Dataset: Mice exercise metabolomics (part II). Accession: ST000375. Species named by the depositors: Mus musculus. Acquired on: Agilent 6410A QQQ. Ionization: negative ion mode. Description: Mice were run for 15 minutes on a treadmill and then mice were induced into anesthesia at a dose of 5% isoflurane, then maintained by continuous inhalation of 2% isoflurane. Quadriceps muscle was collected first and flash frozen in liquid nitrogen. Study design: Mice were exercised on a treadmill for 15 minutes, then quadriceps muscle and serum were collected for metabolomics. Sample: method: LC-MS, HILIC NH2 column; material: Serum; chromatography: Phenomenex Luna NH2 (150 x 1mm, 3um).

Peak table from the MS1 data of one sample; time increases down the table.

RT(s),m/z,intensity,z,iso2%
222,915.587,1.3e3,1,-
223,271.086,1.2e3,-,-
224,295.264,4.0e3,1,-
224,308.268,3.5e3,-,-
224,945.513,3.2e3,-,-
224,897.550,1.7e3,1,-
224,143.037,1.2e3,-,-
224,896.532,1.2e3,-,-
224,129.092,8.6e2,-,-
225,463.326,1.4e3,1,-
225,891.588,1.1e3,1,-
225,321.239,9.3e2,-,-
227,181.072,3.7e3,-,-
227,961.486,1.6e3,-,-
227,896.548,9.5e2,-,-
227,286.104,8.3e2,-,-
228,341.212,1.8e3,-,-
228,101.025,1.5e3,-,-
228,379.251,1.4e3,-,-
228,946.516,1.3e3,-,-
228,905.517,1.3e3,1,-
228,209.077,1.1e3,-,-
230,871.537,4.1e3,1,-
230,121.031,2.2e3,-,-
230,959.482,1.9e3,-,-
230,249.151,1.1e3,-,-
230,293.245,8.5e2,-,-
230,941.495,8.1e2,1,-
231,483.300,1.2e3,1,-
231,507.324,9.8e2,-,-
232,113.025,3.5e3,-,-
232,461.312,3.4e3,1,-
232,875.548,1.1e3,-,-
233,377.236,2.9e3,1,30
233,855.503,2.3e3,1,-
233,847.534,1.5e3,1,-
233,85.030,1.1e3,-,-
233,219.043,1.0e3,-,-
234,849.551,1.7e3,1,50
234,481.311,9.6e2,-,-
